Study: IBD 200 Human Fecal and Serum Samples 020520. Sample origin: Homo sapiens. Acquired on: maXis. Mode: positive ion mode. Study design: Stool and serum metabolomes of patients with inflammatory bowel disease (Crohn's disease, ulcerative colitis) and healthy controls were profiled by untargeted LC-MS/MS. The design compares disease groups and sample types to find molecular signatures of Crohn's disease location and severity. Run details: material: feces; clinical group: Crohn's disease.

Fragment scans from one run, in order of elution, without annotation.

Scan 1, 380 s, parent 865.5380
137.0583[4%] 197.0788[4%] 425.2198[4%] 437.2656[11%] 469.2009[3%] 471.2257[7%] 472.2268[6%] 473.2419[100%] 473.3260[14%] 474.2453[29%] 475.2381[47%] 476.2397[11%] 477.2479[5%] 489.2293[3%] 863.4163[3%]

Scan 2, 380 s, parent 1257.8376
471.2299[9%] 473.2401[100%] 473.3275[6%] 474.2470[20%] 475.2366[28%] 476.2355[10%] 807.5684[4%] 829.5604[10%] 863.5015[8%] 865.5376[32%] 866.5315[23%] 867.5303[12%] 868.5472[8%]

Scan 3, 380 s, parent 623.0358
289.9430[5%] 331.9556[5%] 351.9629[5%] 353.9531[5%] 393.9690[14%] 413.9759[9%] 415.9724[12%] 455.9882[14%] 475.9942[21%] 477.9896[29%] 540.0056[79%] 541.0062[9%] 558.0168[26%] 623.0316[100%]

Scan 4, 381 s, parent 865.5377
123.0422[5%] 181.0885[6%] 239.8752[4%] 415.2860[7%] 437.2581[12%] 471.2213[12%] 473.2399[100%] 473.3227[8%] 474.2445[28%] 474.3158[5%] 475.2387[45%] 476.2473[10%] 636.9161[5%] 823.5484[6%]

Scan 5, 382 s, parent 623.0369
269.9363[7%] 287.9478[4%] 289.9450[5%] 290.9326[5%] 331.9557[7%] 351.9612[6%] 353.9567[4%] 393.9696[16%] 413.9761[14%] 415.9716[10%] 455.9918[14%] 457.9801[7%] 475.9958[18%] 477.9889[37%] 478.9881[4%] 540.0061[98%] 541.0051[10%] 558.0179[30%] 623.0320[100%]

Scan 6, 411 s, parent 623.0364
269.9330[3%] 331.9524[10%] 333.9495[5%] 351.9631[5%] 353.9571[4%] 373.9682[4%] 393.9731[12%] 413.9776[8%] 415.9742[13%] 455.9891[19%] 475.9960[20%] 477.9922[32%] 478.9973[4%] 496.0063[5%] 540.0056[100%] 541.0122[10%] 558.0151[23%] 623.0329[92%]

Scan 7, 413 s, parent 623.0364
269.9402[4%] 289.9437[4%] 290.9265[6%] 291.9407[3%] 331.9551[11%] 351.9607[5%] 353.9559[3%] 391.9749[4%] 393.9711[17%] 395.9636[5%] 413.9765[12%] 415.9724[10%] 455.9866[13%] 457.9873[4%] 475.9915[16%] 477.9887[29%] 478.9899[3%] 540.0071[75%] 541.0045[9%] 558.0165[23%] 559.0090[4%] 623.0318[100%]

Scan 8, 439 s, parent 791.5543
110.1063[6%] 123.0453[10%] 123.0812[8%] 137.0595[8%] 209.0764[6%] 209.1159[6%] 267.1273[7%] 337.1427[6%] 359.2972[10%] 360.2966[6%] 399.3267[10%] 415.2526[44%] 416.2543[14%] 417.2728[7%] 421.2652[14%] 433.2613[38%] 434.2706[17%] 451.2761[100%] 452.2780[41%] 453.2800[12%] 457.3227[6%] 791.5501[100%]

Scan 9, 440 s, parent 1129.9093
169.1234[1%] 209.1539[1%] 223.1714[1%] 245.2259[1%] 277.2187[1%] 323.2747[1%] 341.2848[8%] 342.2892[2%] 359.2955[100%] 360.2986[23%] 361.3013[3%] 699.5763[2%] 718.5870[2%] 735.5919[4%] 736.5925[2%] 737.5979[1%] 753.6020[11%] 754.6064[4%] 755.6025[2%]

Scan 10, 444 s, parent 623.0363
331.9549[6%] 351.9580[6%] 353.9541[5%] 373.9634[6%] 391.9731[4%] 393.9714[12%] 395.9651[4%] 413.9784[11%] 415.9711[11%] 455.9882[14%] 457.9828[5%] 475.9937[13%] 477.9904[27%] 540.0062[81%] 541.0093[9%] 558.0185[30%] 623.0321[100%]

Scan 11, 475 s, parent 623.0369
289.9430[6%] 331.9561[9%] 351.9623[6%] 353.9547[4%] 354.9407[4%] 393.9736[16%] 395.9715[4%] 413.9743[7%] 415.9716[14%] 455.9890[14%] 457.9885[5%] 475.9939[15%] 477.9906[29%] 478.9895[5%] 540.0067[83%] 541.0076[7%] 558.0158[27%] 623.0311[100%]

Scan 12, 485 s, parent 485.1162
123.0436[7%] 195.1036[6%] 197.0808[7%] 209.0790[8%] 226.9532[13%] 265.0999[7%] 295.1174[6%] 295.1563[6%] 483.2033[7%] 483.3053[6%] 485.1127[100%]

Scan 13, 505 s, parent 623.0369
125.9904[5%] 311.9455[4%] 331.9553[10%] 351.9592[8%] 353.9564[8%] 393.9697[20%] 395.9733[4%] 413.9776[13%] 415.9727[15%] 455.9904[19%] 456.9880[5%] 457.9840[6%] 475.9922[19%] 477.9919[39%] 478.9792[6%] 540.0053[89%] 541.0026[14%] 558.0158[35%] 623.0316[100%]

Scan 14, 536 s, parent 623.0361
123.0422[4%] 287.9472[4%] 331.9508[10%] 349.9611[5%] 351.9626[5%] 353.9573[9%] 371.9702[4%] 373.9580[6%] 393.9730[20%] 413.9845[10%] 415.9746[20%] 416.9538[4%] 455.9843[18%] 457.9832[8%] 475.9927[27%] 477.9891[48%] 478.9970[4%] 540.0056[93%] 541.0142[15%] 558.0148[39%] 602.0240[4%] 623.0317[100%]

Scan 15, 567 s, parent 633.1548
123.0417[7%] 165.0495[6%] 177.0899[4%] 179.1046[4%] 197.0782[4%] 209.0791[6%] 221.0800[5%] 226.9519[12%] 239.0890[4%] 251.1210[4%] 253.1040[4%] 294.8673[4%] 305.1348[5%] 351.2127[4%] 545.3997[5%] 631.4305[5%] 633.1498[100%]

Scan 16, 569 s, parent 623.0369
90.9776[5%] 123.0412[5%] 200.9591[5%] 289.9456[8%] 291.9451[4%] 311.9464[4%] 331.9554[12%] 351.9606[4%] 373.9629[4%] 393.9711[21%] 413.9804[5%] 415.9737[6%] 455.9851[13%] 457.9825[5%] 475.9897[17%] 477.9893[31%] 495.9962[7%] 540.0050[93%] 540.9961[10%] 558.0158[26%] 621.4206[6%] 623.0311[100%]

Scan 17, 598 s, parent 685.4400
123.0393[5%] 147.0028[6%] 153.0502[6%] 175.0334[5%] 184.8902[11%] 195.0972[8%] 209.0767[8%] 216.9235[7%] 226.9531[14%] 251.1299[6%] 321.1402[7%] 327.1782[6%] 337.1992[5%] 347.1635[5%] 352.8038[5%] 368.1833[6%] 379.2163[6%] 413.1776[5%] 437.2135[5%] 683.3514[6%] 685.4352[100%]

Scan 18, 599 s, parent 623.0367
123.0419[9%] 193.0867[8%] 200.9522[9%] 216.9270[9%] 226.9523[8%] 237.1133[8%] 331.9529[21%] 393.9694[22%] 395.9678[7%] 413.9759[16%] 415.9744[9%] 455.9866[14%] 457.9789[7%] 475.9981[24%] 477.9893[40%] 494.0082[7%] 540.0056[86%] 541.0031[11%] 558.0146[31%] 559.0162[7%] 619.4334[7%] 623.0311[100%]

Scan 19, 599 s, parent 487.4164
90.9777[14%] 121.0600[6%] 123.0416[17%] 158.9651[5%] 159.0397[6%] 177.0871[5%] 195.0976[6%] 207.1003[6%] 209.0790[6%] 216.9191[5%] 218.9206[5%] 226.9534[6%] 238.1157[5%] 267.1198[7%] 284.8153[7%] 297.1247[6%] 485.2482[7%] 485.3476[10%] 485.3966[6%] 487.4124[100%]

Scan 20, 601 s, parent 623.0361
158.9654[6%] 184.8940[5%] 216.9274[5%] 269.9330[5%] 289.9401[6%] 331.9549[10%] 351.9630[7%] 373.9624[5%] 393.9668[16%] 395.9660[6%] 413.9790[8%] 415.9838[5%] 416.9572[5%] 455.9888[17%] 475.9958[11%] 477.9864[25%] 478.9759[5%] 540.0078[88%] 541.0060[10%] 558.0126[23%] 621.4216[6%] 623.0316[100%]

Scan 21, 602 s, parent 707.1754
123.0412[6%] 137.0573[4%] 147.0113[3%] 158.9642[9%] 175.0333[3%] 181.0816[3%] 197.0741[4%] 200.9512[16%] 207.1035[3%] 216.9246[4%] 226.9522[11%] 239.0884[3%] 245.1189[3%] 250.0641[3%] 253.1004[3%] 283.1581[3%] 293.1350[4%] 297.9021[3%] 355.0674[3%] 517.2455[4%] 551.3347[4%] 707.1677[100%]

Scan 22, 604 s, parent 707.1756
123.0415[13%] 158.9674[5%] 195.0994[8%] 197.0810[5%] 200.9551[9%] 211.0935[11%] 216.9235[11%] 223.0986[6%] 226.9563[8%] 227.9554[9%] 235.0977[5%] 265.1043[5%] 293.1342[5%] 295.1465[5%] 336.9341[6%] 349.2023[5%] 392.2075[5%] 404.9131[5%] 431.2429[5%] 607.3868[8%] 608.3942[6%] 707.1664[100%]

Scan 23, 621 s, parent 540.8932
101.0605[7%] 123.0425[28%] 136.0518[9%] 137.0580[13%] 139.1139[8%] 179.0682[7%] 181.0833[10%] 200.9520[100%] 201.9515[7%] 209.0770[18%] 226.9454[12%] 237.1102[27%] 251.1233[9%] 271.1129[8%] 295.1475[19%] 336.9260[32%] 337.1676[7%] 351.1748[9%] 353.1825[7%] 409.1795[8%] 539.2537[11%] 539.2849[23%]

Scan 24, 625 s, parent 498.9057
90.9769[37%] 123.0423[25%] 137.0559[18%] 158.9648[62%] 179.0714[15%] 179.1054[10%] 184.8908[9%] 193.0786[6%] 195.0947[7%] 197.0757[10%] 209.0791[8%] 226.9527[100%] 237.1115[13%] 253.1028[10%] 295.1187[9%] 309.1645[7%] 311.1479[11%] 357.1463[7%] 369.1877[9%] 496.2273[6%] 496.2641[17%] 497.2385[26%]

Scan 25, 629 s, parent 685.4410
124.0466[7%] 137.0583[12%] 158.9631[10%] 179.0666[7%] 179.1030[9%] 181.0862[9%] 184.8870[7%] 193.0830[12%] 197.0819[8%] 211.0929[7%] 216.9223[31%] 226.9528[30%] 251.1269[7%] 253.0997[11%] 255.1159[7%] 309.1731[7%] 325.1612[7%] 413.1711[7%] 441.2100[8%] 683.3458[7%] 683.5881[8%] 685.4351[100%]

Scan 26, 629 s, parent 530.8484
82.9450[8%] 90.9778[13%] 123.0445[9%] 158.9636[42%] 181.0886[7%] 197.0809[9%] 200.9501[23%] 211.0933[13%] 216.9220[6%] 226.9518[100%] 237.1097[11%] 258.9836[6%] 267.1183[11%] 271.1216[6%] 277.1470[6%] 295.1556[6%] 311.1477[6%] 326.8988[7%] 336.9349[7%] 419.2493[6%] 453.8055[8%] 529.2511[16%]

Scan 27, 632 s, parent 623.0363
90.9772[13%] 158.9645[16%] 181.0838[7%] 197.0765[9%] 200.9532[10%] 216.9222[17%] 223.0919[7%] 226.9515[17%] 237.1140[9%] 334.9340[7%] 353.9547[8%] 393.9723[9%] 413.9811[16%] 455.9938[9%] 457.9883[7%] 475.9995[10%] 477.9901[24%] 540.0038[85%] 541.0114[12%] 558.0150[23%] 621.4131[13%] 623.0330[100%]

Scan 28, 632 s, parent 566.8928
90.9779[9%] 123.0422[16%] 137.0576[8%] 158.9644[20%] 226.9525[100%] 227.9555[7%] 233.1156[7%] 237.1071[5%] 252.1316[6%] 253.1053[13%] 267.1204[9%] 285.1306[10%] 293.1347[6%] 294.9484[6%] 311.1466[8%] 331.8464[6%] 337.1576[5%] 339.1772[5%] 362.9276[14%] 499.2521[6%] 565.2511[6%] 565.2914[6%]

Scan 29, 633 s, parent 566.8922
123.0410[6%] 137.0558[4%] 158.9637[12%] 193.0846[5%] 195.0996[5%] 197.0813[5%] 216.9203[6%] 223.0925[5%] 226.9515[100%] 227.9575[6%] 228.9517[5%] 237.1082[9%] 249.1424[5%] 251.0903[5%] 253.1029[5%] 294.9457[5%] 295.1473[5%] 362.9266[15%] 430.9155[6%] 564.3706[7%] 565.2667[5%] 565.3319[8%]

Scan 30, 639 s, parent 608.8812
103.0131[7%] 113.0589[5%] 123.0397[20%] 137.0586[10%] 163.0757[7%] 164.9174[6%] 165.0496[9%] 179.0657[6%] 193.0862[6%] 200.9532[100%] 209.0770[7%] 226.9527[9%] 237.1126[8%] 265.1062[7%] 307.1504[7%] 335.1878[7%] 336.9291[13%] 349.1658[8%] 404.9102[6%] 421.1740[9%] 605.3623[12%] 606.3562[6%]

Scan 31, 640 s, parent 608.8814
64.9777[10%] 90.9754[14%] 123.0409[18%] 137.0583[13%] 158.9660[8%] 179.0666[9%] 193.0830[17%] 195.0968[14%] 200.9522[100%] 216.9258[13%] 221.1100[8%] 226.9495[25%] 237.1094[27%] 239.0893[9%] 253.1037[7%] 263.1209[9%] 295.1535[23%] 306.1454[7%] 319.2289[8%] 336.9297[10%] 337.1589[9%] 607.3152[13%]

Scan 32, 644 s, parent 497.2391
90.9777[33%] 121.0633[6%] 123.0418[17%] 124.0522[7%] 131.0849[5%] 158.9646[100%] 177.0907[7%] 179.0664[9%] 181.0822[13%] 193.0849[17%] 201.8620[6%] 226.9515[54%] 235.1299[7%] 237.1102[7%] 247.0557[6%] 253.1072[7%] 289.7951[6%] 309.1342[7%] 309.1668[7%] 318.7920[13%] 325.1573[6%] 449.2488[6%]

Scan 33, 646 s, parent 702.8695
90.9773[5%] 123.0411[9%] 158.9639[13%] 164.0801[5%] 181.0800[7%] 193.0867[7%] 197.0815[8%] 216.9270[6%] 218.9219[5%] 219.1360[4%] 226.9523[100%] 235.0949[4%] 237.1082[7%] 239.0903[7%] 269.1360[5%] 310.9287[6%] 325.1669[4%] 362.9279[20%] 430.9156[10%] 601.5182[5%] 640.5273[5%] 645.3749[5%]

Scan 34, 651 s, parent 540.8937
64.9784[5%] 90.9784[6%] 121.0633[5%] 123.0405[15%] 137.0563[11%] 195.0980[9%] 197.0781[7%] 200.9514[100%] 216.9256[8%] 226.9505[11%] 237.1092[13%] 265.1431[5%] 268.9358[6%] 282.2800[14%] 294.1425[7%] 295.1562[7%] 299.3084[9%] 311.1500[6%] 336.9310[23%] 353.1543[5%] 538.2932[6%] 539.2789[14%]

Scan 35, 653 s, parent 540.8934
83.0626[6%] 123.0437[13%] 137.0577[13%] 158.9628[11%] 181.0805[8%] 195.0978[13%] 197.0757[9%] 200.9518[100%] 209.0773[9%] 226.9551[12%] 235.1293[6%] 237.1112[16%] 251.1278[10%] 253.1064[6%] 282.2826[15%] 295.1484[9%] 299.3036[8%] 336.9289[18%] 465.2487[8%] 538.2627[9%] 538.3131[7%] 539.2809[20%]

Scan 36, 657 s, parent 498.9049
83.0602[4%] 90.9765[14%] 123.0414[13%] 124.0502[6%] 137.0609[5%] 158.9635[53%] 177.0854[7%] 181.0805[4%] 195.1032[5%] 196.0707[6%] 226.9520[100%] 227.9548[6%] 237.1100[8%] 253.1046[14%] 293.1371[7%] 296.1610[4%] 309.1686[6%] 327.1400[5%] 362.9284[5%] 369.1841[5%] 429.3208[4%] 497.2278[5%]

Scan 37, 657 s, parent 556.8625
80.9481[18%] 90.9777[60%] 123.0435[55%] 137.0581[21%] 147.0032[16%] 158.9649[100%] 179.0707[24%] 179.1036[18%] 181.0802[23%] 193.0856[21%] 197.0818[41%] 200.9525[48%] 211.0930[18%] 216.9250[41%] 218.9202[37%] 223.0921[24%] 226.9510[77%] 237.1063[22%] 252.1341[17%] 295.1511[23%] 325.1632[19%] 554.2852[18%]

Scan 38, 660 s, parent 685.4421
90.9766[9%] 111.0059[6%] 119.0088[6%] 122.0653[7%] 123.0415[16%] 125.0215[11%] 137.0561[18%] 158.9636[10%] 195.0995[8%] 200.9523[7%] 209.0751[8%] 211.0982[7%] 216.9220[26%] 226.9522[33%] 253.1084[8%] 295.1226[7%] 367.1766[7%] 379.1614[9%] 381.1938[7%] 557.3021[6%] 627.5292[8%] 685.4353[100%]

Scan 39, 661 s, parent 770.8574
137.0583[6%] 158.9658[16%] 181.0841[6%] 193.0847[10%] 195.1000[8%] 197.0784[8%] 211.0925[7%] 216.9256[10%] 221.1138[6%] 222.1227[6%] 226.9505[100%] 227.9559[9%] 253.1041[7%] 267.1186[7%] 353.1593[9%] 362.9298[26%] 367.1711[6%] 385.1823[9%] 430.9140[19%] 433.2010[7%] 437.2558[7%] 453.2485[6%]

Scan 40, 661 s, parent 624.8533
90.9761[3%] 132.9871[1%] 158.9636[3%] 181.0843[2%] 200.9527[4%] 216.9247[2%] 218.9242[1%] 226.9522[6%] 323.1386[1%] 352.8988[2%] 393.9682[3%] 413.9722[1%] 415.9775[1%] 420.8863[1%] 456.0018[1%] 475.9945[1%] 477.9934[3%] 540.0071[13%] 541.0067[2%] 558.0104[3%] 622.0272[100%] 623.0303[15%]

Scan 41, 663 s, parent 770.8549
123.0404[9%] 132.9876[6%] 137.0565[8%] 158.9637[16%] 193.0808[12%] 195.0990[6%] 216.9237[6%] 226.9513[100%] 237.1085[6%] 245.0832[5%] 253.1443[5%] 279.1521[5%] 293.1336[5%] 293.1739[5%] 294.9394[7%] 295.1496[5%] 354.8969[7%] 362.9241[32%] 409.1863[5%] 409.2171[5%] 430.9105[15%] 767.3763[5%]

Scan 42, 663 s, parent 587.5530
80.0230[6%] 90.9771[13%] 139.0358[6%] 158.9675[5%] 179.0667[5%] 181.0836[9%] 195.0989[7%] 200.9516[13%] 211.1006[9%] 216.9247[10%] 223.0911[7%] 226.9518[8%] 237.1152[7%] 249.1074[6%] 251.1265[5%] 265.1064[7%] 295.1153[6%] 307.1476[7%] 341.1559[6%] 530.4683[5%] 585.2960[7%] 587.5482[100%]

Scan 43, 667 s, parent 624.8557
90.9770[2%] 123.0419[4%] 158.9639[4%] 200.9550[2%] 216.9236[6%] 226.9523[12%] 237.1123[3%] 291.9425[1%] 331.9493[1%] 352.8981[1%] 373.9695[2%] 393.9699[2%] 415.9740[2%] 455.9861[2%] 457.9798[2%] 475.9961[2%] 477.9879[4%] 540.0062[13%] 541.0144[1%] 558.0170[2%] 622.0298[100%] 623.0332[15%]

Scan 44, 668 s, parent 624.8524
90.9782[4%] 123.0416[7%] 132.9859[2%] 193.0828[3%] 195.0967[2%] 211.0941[2%] 216.9234[5%] 218.9165[2%] 226.9512[11%] 237.1174[2%] 263.1293[2%] 311.1498[2%] 323.1495[2%] 351.9781[2%] 415.9869[2%] 455.9888[2%] 477.9880[7%] 540.0074[12%] 541.0073[2%] 558.0126[2%] 622.0283[100%] 623.0314[17%]

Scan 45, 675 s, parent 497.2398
90.9765[84%] 123.0434[15%] 158.9642[100%] 165.0524[8%] 179.0673[7%] 181.0822[6%] 209.0809[21%] 219.1004[7%] 226.9512[53%] 227.0912[7%] 237.1098[15%] 249.1477[5%] 253.1025[6%] 255.1157[7%] 265.1497[9%] 274.8081[11%] 277.1414[6%] 310.1309[6%] 311.1451[7%] 323.1452[8%] 408.7833[7%] 495.2525[10%]

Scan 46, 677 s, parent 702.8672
83.0626[7%] 123.0403[8%] 153.0517[7%] 200.9556[11%] 225.0761[7%] 226.9509[100%] 227.9534[10%] 294.9500[9%] 323.1501[9%] 325.1601[9%] 336.9305[7%] 362.9239[60%] 430.9142[60%] 431.9117[8%] 443.3420[7%] 498.9002[16%] 699.3988[8%] 699.6149[11%] 700.3712[10%] 700.5856[9%] 700.6467[7%] 701.3606[11%]

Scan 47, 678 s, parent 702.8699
90.9773[5%] 121.0660[4%] 137.0549[6%] 158.9637[15%] 181.0808[3%] 197.0832[4%] 200.9554[7%] 218.9278[4%] 226.9523[100%] 235.1302[4%] 249.1420[3%] 265.1082[4%] 294.9415[5%] 362.9290[12%] 430.9181[6%] 483.2261[4%] 645.3638[6%] 656.3599[3%] 671.3832[20%] 672.3834[9%] 699.5816[3%] 700.5702[4%]

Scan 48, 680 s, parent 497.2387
83.0613[8%] 90.9771[97%] 123.0425[17%] 158.9646[100%] 161.0204[10%] 177.0902[9%] 179.1068[7%] 181.0857[15%] 211.0955[10%] 221.1170[11%] 226.9509[72%] 235.0929[11%] 235.1307[15%] 237.1086[13%] 251.0889[8%] 283.1138[7%] 291.1515[9%] 293.1410[7%] 307.1532[8%] 309.1647[7%] 437.2140[6%] 495.2748[9%]

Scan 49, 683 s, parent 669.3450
90.9751[9%] 123.0413[20%] 135.0030[7%] 153.0497[7%] 158.9639[29%] 177.0850[7%] 200.9527[40%] 209.0796[7%] 211.1019[8%] 216.9216[7%] 223.0950[8%] 226.9510[100%] 235.1297[7%] 237.1055[10%] 251.1254[15%] 277.1380[6%] 293.1410[11%] 309.1281[6%] 326.8975[6%] 336.9259[7%] 349.1606[7%] 394.8820[6%]

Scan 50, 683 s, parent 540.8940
64.9780[15%] 90.9764[16%] 123.0447[11%] 132.9886[9%] 153.0506[7%] 158.9682[11%] 163.0720[6%] 181.0862[11%] 193.0837[6%] 195.1029[7%] 200.9514[100%] 209.0862[8%] 226.9585[8%] 235.1317[7%] 256.2656[10%] 282.2763[6%] 283.2624[6%] 291.1628[7%] 293.1313[9%] 295.1555[7%] 336.9251[16%] 538.3188[7%]

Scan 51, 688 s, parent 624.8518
64.9767[2%] 90.9761[2%] 123.0418[2%] 158.9638[7%] 200.9527[5%] 211.0942[2%] 216.9227[2%] 218.9177[2%] 226.9525[14%] 295.1139[2%] 323.1445[3%] 337.1617[2%] 353.1880[2%] 379.1727[2%] 415.9671[2%] 455.9865[3%] 477.9888[5%] 540.0013[15%] 541.0040[2%] 558.0253[3%] 622.0288[100%] 623.0314[24%]

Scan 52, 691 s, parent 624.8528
123.0411[3%] 158.9641[5%] 195.0998[2%] 197.0823[1%] 200.9542[2%] 216.9242[4%] 218.9227[2%] 226.9514[13%] 237.1106[2%] 309.9516[1%] 352.8954[1%] 354.8945[1%] 393.9726[3%] 415.9741[1%] 475.9926[3%] 477.9838[2%] 540.0048[10%] 558.0123[3%] 621.9471[1%] 622.0286[100%] 623.0303[17%] 623.3183[2%]

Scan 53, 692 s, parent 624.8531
90.9778[2%] 123.0426[3%] 137.0579[2%] 158.9656[5%] 181.0843[2%] 200.9538[4%] 216.9243[6%] 218.9183[3%] 226.9507[10%] 237.1099[4%] 309.1316[2%] 331.9590[1%] 352.8931[2%] 393.9695[2%] 413.9786[1%] 476.0026[2%] 477.9926[2%] 540.0081[12%] 558.0220[3%] 621.9516[2%] 622.0298[100%] 623.0310[20%]

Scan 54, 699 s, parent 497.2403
83.0569[6%] 90.9768[91%] 123.0423[15%] 137.0565[6%] 158.9643[100%] 161.0142[7%] 164.0784[11%] 181.0811[7%] 193.0818[7%] 197.0802[6%] 209.1165[9%] 223.0903[7%] 226.9522[75%] 235.1354[7%] 237.1095[11%] 251.0896[6%] 251.1240[6%] 281.1351[6%] 318.7965[10%] 323.1420[9%] 336.7993[12%] 495.2473[6%]

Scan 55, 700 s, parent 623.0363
90.9764[37%] 125.9907[14%] 158.9658[39%] 181.0863[11%] 200.9557[18%] 216.9249[35%] 218.9180[14%] 226.9526[67%] 237.1105[12%] 352.8957[10%] 391.9796[9%] 393.9618[9%] 413.9736[13%] 415.9671[9%] 455.9959[10%] 475.9915[21%] 477.9889[24%] 540.0076[88%] 541.0054[21%] 558.0133[22%] 621.4286[15%] 623.0347[100%]

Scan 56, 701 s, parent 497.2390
90.9768[100%] 123.0437[25%] 137.0592[24%] 152.0792[7%] 158.9635[94%] 159.9658[6%] 163.0739[10%] 177.0874[7%] 179.0680[7%] 181.0819[5%] 209.0797[11%] 221.1149[6%] 226.9517[70%] 235.0565[6%] 237.1097[13%] 251.1242[10%] 253.1025[9%] 255.1216[6%] 293.1353[5%] 369.1877[5%] 423.1973[6%] 495.2544[10%]

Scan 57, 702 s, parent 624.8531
90.9777[2%] 123.0423[2%] 158.9663[5%] 179.0770[1%] 200.9539[3%] 216.9241[4%] 218.9208[2%] 223.0957[1%] 226.9524[12%] 251.0900[2%] 269.1675[1%] 323.1422[2%] 331.9554[2%] 352.8994[2%] 415.9718[3%] 475.9943[2%] 477.9890[3%] 540.0087[11%] 541.0054[2%] 558.0161[5%] 622.0299[100%] 623.0343[16%]

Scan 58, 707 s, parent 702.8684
90.9807[5%] 123.0431[12%] 155.0295[2%] 158.9635[15%] 195.0995[3%] 198.9558[3%] 200.9536[8%] 209.0779[4%] 211.0982[3%] 216.9209[4%] 226.9514[100%] 227.9581[3%] 283.1134[3%] 294.9403[7%] 309.1682[4%] 336.9294[2%] 362.9295[11%] 363.9500[3%] 430.9150[8%] 436.8748[2%] 699.6308[4%]

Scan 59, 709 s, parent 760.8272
90.9758[13%] 158.9621[22%] 179.0659[7%] 181.0821[7%] 195.1049[9%] 200.9524[26%] 216.9235[30%] 218.9221[18%] 226.9518[100%] 231.0562[7%] 269.1358[7%] 279.1522[8%] 294.9440[10%] 335.1885[10%] 336.9264[7%] 352.9000[31%] 354.9023[13%] 362.9266[15%] 420.8882[25%] 422.8826[10%] 430.9124[9%] 488.8731[10%]

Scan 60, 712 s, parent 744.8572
83.0623[12%] 123.0437[10%] 158.9621[11%] 175.0344[7%] 197.0795[9%] 200.9532[100%] 216.9252[15%] 226.9516[32%] 251.0870[10%] 251.1301[9%] 253.1156[8%] 279.1620[8%] 309.1686[9%] 336.9261[39%] 362.9284[7%] 369.1865[7%] 385.1727[7%] 404.9124[18%] 472.9073[15%] 686.5579[9%] 741.3949[8%] 742.6302[9%]

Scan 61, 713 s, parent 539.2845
83.0607[9%] 109.0998[7%] 123.0417[8%] 158.9630[11%] 181.0803[7%] 196.1026[8%] 200.9518[100%] 205.0860[6%] 209.0775[9%] 221.1107[7%] 223.0945[8%] 226.9524[10%] 237.1123[16%] 251.1209[7%] 256.2646[6%] 279.1530[8%] 283.2626[7%] 293.1321[14%] 293.1760[7%] 295.1514[8%] 311.2978[12%] 537.2584[7%]

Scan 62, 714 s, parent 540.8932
90.9783[6%] 123.0411[16%] 135.0020[6%] 137.0564[17%] 158.9641[16%] 179.0682[6%] 181.0827[12%] 193.0829[9%] 195.0971[12%] 200.9535[100%] 207.1001[9%] 211.0966[8%] 226.9532[12%] 237.1128[10%] 251.1195[11%] 256.2630[12%] 283.2602[8%] 284.2965[6%] 311.2983[9%] 335.1711[7%] 336.9240[6%] 363.1726[6%]

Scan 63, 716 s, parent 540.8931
123.0416[10%] 124.0473[4%] 158.9630[11%] 179.0717[6%] 181.0849[10%] 193.0880[5%] 200.9521[100%] 219.0989[6%] 223.0999[6%] 226.9505[6%] 235.1316[6%] 237.1151[5%] 238.1106[4%] 256.2635[8%] 295.1510[5%] 309.1316[5%] 311.2918[5%] 335.1749[4%] 351.1797[9%] 538.2516[5%] 538.3298[4%] 539.2803[8%]
